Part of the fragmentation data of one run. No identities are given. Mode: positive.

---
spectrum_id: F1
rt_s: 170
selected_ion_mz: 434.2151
mz: [110.0714, 120.0816, 129.1031, 166.0647, 176.1184, 207.1513, 217.1326, 223.1564, 226.1214, 234.1281, 235.1220, 244.1306, 251.1502, 263.1402, 264.1407, 289.1623, 337.1544, 355.1596]
int: [61, 20, 47, 16, 36, 25, 11, 12, 29, 12, 16, 12, 28, 100, 21, 16, 19, 16]

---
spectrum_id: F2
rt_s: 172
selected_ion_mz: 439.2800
mz: [126.0552, 183.1492, 195.1145, 211.1460, 229.1567, 230.1598, 326.2099, 327.2133]
int: [3, 12, 3, 11, 100, 16, 65, 15]

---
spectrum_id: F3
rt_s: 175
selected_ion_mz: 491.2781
mz: [136.0763, 229.1571, 230.1606, 235.1455, 245.1305]
int: [23, 100, 14, 20, 13]

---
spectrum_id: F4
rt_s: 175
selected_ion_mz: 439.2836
mz: [126.0565, 183.1497, 195.1151, 211.1454, 229.1570, 230.1600, 326.2094, 327.2115]
int: [3, 20, 5, 19, 100, 16, 67, 12]

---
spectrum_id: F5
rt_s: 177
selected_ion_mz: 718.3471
mz: [120.0816, 147.0773, 155.1097, 169.1360, 171.0780, 187.1095, 195.1138, 203.1231, 217.1335, 231.1190, 244.1308, 245.1317, 328.1661, 341.1847, 342.1864, 378.1853, 404.1635, 488.2541]
int: [4, 6, 4, 4, 5, 4, 5, 9, 4, 15, 47, 17, 5, 100, 18, 5, 5, 6]

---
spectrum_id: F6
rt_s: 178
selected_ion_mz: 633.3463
mz: [183.1494, 211.1458, 212.1470, 242.1499, 247.1100, 292.1330, 293.1176, 294.1214, 310.1422, 311.1490, 324.2319, 339.2053, 340.2072, 423.2228, 452.2879, 503.2495, 520.2815, 521.2799]
int: [64, 100, 17, 22, 16, 83, 67, 13, 62, 15, 19, 90, 17, 11, 27, 12, 47, 18]

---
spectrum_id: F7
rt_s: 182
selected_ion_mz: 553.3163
mz: [155.1125, 183.1185, 195.1123, 200.1410, 228.1350, 229.1556, 230.1597, 326.2090, 327.2133]
int: [4, 6, 4, 25, 6, 100, 11, 93, 17]

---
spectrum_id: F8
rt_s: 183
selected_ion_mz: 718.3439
mz: [120.0819, 147.0761, 155.1114, 169.1327, 171.0767, 195.1138, 203.1228, 217.1311, 226.1203, 231.1175, 244.1305, 245.1315, 341.1835, 342.1862, 404.1682, 488.2565]
int: [4, 7, 6, 4, 3, 4, 8, 5, 4, 16, 55, 11, 100, 19, 5, 5]

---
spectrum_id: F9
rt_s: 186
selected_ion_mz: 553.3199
mz: [141.1010, 155.1165, 195.1131, 200.1410, 228.1361, 229.1558, 230.1590, 325.1858, 326.2091, 327.2113]
int: [3, 4, 5, 25, 6, 100, 11, 4, 90, 17]

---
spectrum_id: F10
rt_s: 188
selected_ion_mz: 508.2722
mz: [120.0796, 136.0771, 155.0818, 183.1495, 211.1446, 217.1341, 226.1532, 229.1561, 230.1559, 233.1313, 240.1682, 244.1658, 245.1402, 252.1357, 326.2067, 337.2248, 338.2277, 365.2179]
int: [18, 56, 37, 39, 15, 38, 14, 100, 21, 22, 15, 78, 16, 19, 13, 61, 19, 36]

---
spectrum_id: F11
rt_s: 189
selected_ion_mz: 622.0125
mz: [171.0791, 211.1411, 244.1248, 263.1420, 269.9399, 287.9484, 331.9550, 351.9629, 362.1875, 393.9729, 413.9762, 415.9718, 455.9890, 475.9953, 477.9917, 540.0095, 541.0051, 558.0151]
int: [14, 14, 15, 14, 18, 19, 21, 16, 16, 28, 31, 18, 21, 28, 55, 100, 17, 37]

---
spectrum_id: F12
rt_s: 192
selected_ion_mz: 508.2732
mz: [120.0804, 136.0764, 155.0812, 183.1488, 217.1349, 226.1563, 229.1552, 230.1591, 233.1293, 240.1704, 244.1677, 245.1393, 249.1592, 252.1354, 261.1249, 337.2249, 338.2268, 365.2207]
int: [7, 34, 23, 29, 28, 7, 100, 20, 12, 8, 37, 10, 13, 13, 11, 39, 9, 21]

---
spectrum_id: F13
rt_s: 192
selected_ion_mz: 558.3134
mz: [171.1491, 195.1119, 247.1120, 263.1404, 264.1430, 360.1931, 361.1935]
int: [4, 3, 4, 100, 14, 70, 13]

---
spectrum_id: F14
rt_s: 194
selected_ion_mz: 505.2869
mz: [120.0808, 127.0854, 136.0762, 155.0820, 183.1493, 217.1359, 226.1533, 229.1552, 233.1296, 240.1699, 244.1665, 245.1342, 252.1356, 261.1257, 304.6956, 337.2244, 338.2296, 365.2191]
int: [23, 17, 50, 68, 43, 82, 15, 77, 25, 19, 100, 18, 44, 22, 14, 100, 16, 56]

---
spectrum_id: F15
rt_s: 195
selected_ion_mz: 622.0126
mz: [110.0711, 120.0790, 171.0803, 263.1437, 287.9482, 289.9501, 331.9554, 351.9656, 362.1867, 393.9722, 413.9796, 415.9741, 455.9874, 475.9990, 477.9919, 540.0069, 541.0067, 558.0210]
int: [17, 16, 20, 32, 14, 14, 21, 12, 18, 28, 13, 17, 24, 31, 48, 100, 14, 39]

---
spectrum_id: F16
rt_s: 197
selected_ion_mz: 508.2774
mz: [120.0806, 136.0764, 155.0822, 183.1502, 217.1355, 226.1570, 233.1307, 240.1725, 244.1678, 245.1382, 252.1365, 261.1260, 304.6961, 337.2259, 338.2287, 365.2223, 366.2245, 484.2914]
int: [13, 34, 46, 30, 62, 14, 21, 16, 100, 23, 35, 23, 12, 77, 16, 42, 8, 11]

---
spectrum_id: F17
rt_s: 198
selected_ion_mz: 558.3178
mz: [171.1508, 195.1121, 263.1411, 264.1436, 360.1939, 361.1970]
int: [4, 4, 100, 19, 89, 17]

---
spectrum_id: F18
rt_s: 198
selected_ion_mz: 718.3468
mz: [147.0757, 195.1097, 203.1215, 217.1342, 231.1169, 244.1300, 245.1305, 341.1833, 342.1859, 378.1873, 404.1647, 488.2499]
int: [4, 3, 9, 4, 12, 42, 10, 100, 16, 3, 4, 7]

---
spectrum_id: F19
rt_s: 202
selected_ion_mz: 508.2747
mz: [120.0811, 136.0753, 147.1119, 155.0825, 183.1496, 217.1342, 226.1565, 233.1286, 240.1711, 244.1674, 245.1394, 252.1360, 261.1249, 304.6921, 337.2258, 338.2276, 365.2203, 484.2923]
int: [13, 29, 11, 37, 28, 65, 15, 33, 21, 100, 16, 36, 25, 15, 95, 13, 49, 11]

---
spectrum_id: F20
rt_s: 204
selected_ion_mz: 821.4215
mz: [155.0820, 169.1337, 197.1285, 215.1406, 216.1421, 272.1618, 310.2142, 338.1352, 339.1389, 367.2340, 385.2476, 409.2104, 410.2120, 437.2057, 438.2082, 550.2889, 581.3656, 607.3087]
int: [12, 51, 14, 100, 8, 44, 10, 44, 8, 10, 14, 53, 14, 85, 18, 12, 11, 8]

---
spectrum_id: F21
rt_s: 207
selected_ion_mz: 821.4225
mz: [127.0875, 155.0818, 169.1342, 197.1300, 215.1402, 216.1434, 272.1620, 310.2121, 338.1361, 367.2358, 385.2458, 409.2101, 410.2137, 437.2043, 438.2076, 550.2856, 581.3683, 607.3101]
int: [8, 13, 61, 13, 100, 10, 41, 9, 53, 10, 21, 53, 11, 91, 20, 13, 10, 9]

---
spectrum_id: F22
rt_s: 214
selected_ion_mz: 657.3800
mz: [171.1508, 197.1282, 199.1449, 263.1413, 264.1442, 360.1941, 361.1961]
int: [7, 4, 12, 63, 10, 100, 20]

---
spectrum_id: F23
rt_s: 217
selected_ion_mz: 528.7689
mz: [127.0886, 132.1016, 141.1038, 155.0822, 169.1022, 171.0780, 186.1239, 219.1376, 244.1642, 256.1293, 284.1266, 285.1282, 369.2122, 370.2090, 383.1922, 397.2075, 398.2080, 496.2769]
int: [9, 12, 8, 24, 11, 10, 27, 18, 7, 16, 100, 19, 29, 7, 8, 36, 8, 7]

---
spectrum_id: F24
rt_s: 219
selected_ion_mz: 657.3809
mz: [171.1498, 195.1117, 199.1445, 263.1412, 264.1442, 360.1941, 361.1966]
int: [6, 3, 10, 50, 8, 100, 17]

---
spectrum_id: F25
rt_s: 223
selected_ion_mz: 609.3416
mz: [183.0791, 183.1484, 211.1474, 238.1210, 263.1409, 266.1157, 267.1183, 351.2039, 352.2083, 379.1993, 380.2014, 450.2717]
int: [3, 17, 3, 4, 5, 55, 6, 100, 15, 18, 4, 3]

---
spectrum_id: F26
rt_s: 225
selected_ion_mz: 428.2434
mz: [153.1045, 169.1347, 171.1155, 197.1296, 198.1363, 199.1100, 263.1412, 280.1666, 296.1991, 297.2009, 298.1783, 299.1809, 360.1929, 369.2493, 379.2363, 395.2638, 397.2456, 398.2504]
int: [7, 29, 35, 46, 7, 59, 54, 30, 39, 7, 100, 18, 10, 19, 8, 9, 60, 12]

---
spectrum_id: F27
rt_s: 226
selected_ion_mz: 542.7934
mz: [119.0814, 169.1340, 195.0840, 197.1287, 199.1140, 213.0916, 230.1148, 263.1411, 264.1434, 280.1679, 296.1988, 297.1999, 298.1807, 331.1622, 360.1939, 361.1969, 395.2603, 397.2451]
int: [7, 16, 4, 28, 5, 4, 22, 100, 17, 6, 23, 6, 11, 16, 52, 9, 4, 6]

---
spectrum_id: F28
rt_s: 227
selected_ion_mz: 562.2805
mz: [120.0813, 129.1017, 166.0884, 169.1344, 197.1296, 209.0951, 217.1329, 226.1553, 245.1326, 261.1266, 263.1411, 264.1466, 292.1661, 326.1761, 373.2230, 389.2202, 536.2838, 537.2875]
int: [23, 11, 7, 9, 11, 12, 16, 35, 13, 7, 100, 15, 9, 13, 20, 11, 19, 9]

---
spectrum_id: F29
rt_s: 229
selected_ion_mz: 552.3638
mz: [183.1497, 211.1455, 212.1490, 229.1567, 230.1596, 306.2191, 324.2299, 342.2394]
int: [24, 54, 7, 100, 11, 4, 7, 5]

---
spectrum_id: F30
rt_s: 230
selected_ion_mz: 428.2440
mz: [120.0830, 169.1344, 171.1138, 197.1282, 198.1317, 199.1093, 236.1388, 263.1410, 264.1451, 270.1835, 280.1682, 296.1989, 297.1967, 298.1780, 299.1780, 369.2464, 397.2483, 398.2471]
int: [10, 24, 30, 41, 8, 62, 11, 51, 11, 9, 30, 42, 12, 100, 23, 22, 53, 14]

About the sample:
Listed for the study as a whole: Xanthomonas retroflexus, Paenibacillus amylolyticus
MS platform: microTOF LC
Study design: Two co-isolated soil bacteria, Xanthomonas retroflexus and Paenibacillus amylolyticus, were spotted on agar alone or side by side. Agar plugs across the colonies and the interaction zone were extracted and analysed by LC-MS/MS metabolomics at 24 and 48 hours to see how the interaction changes the local chemistry.
Time: 48 h
Extract: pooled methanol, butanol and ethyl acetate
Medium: 50% tryptic soy agar
Project: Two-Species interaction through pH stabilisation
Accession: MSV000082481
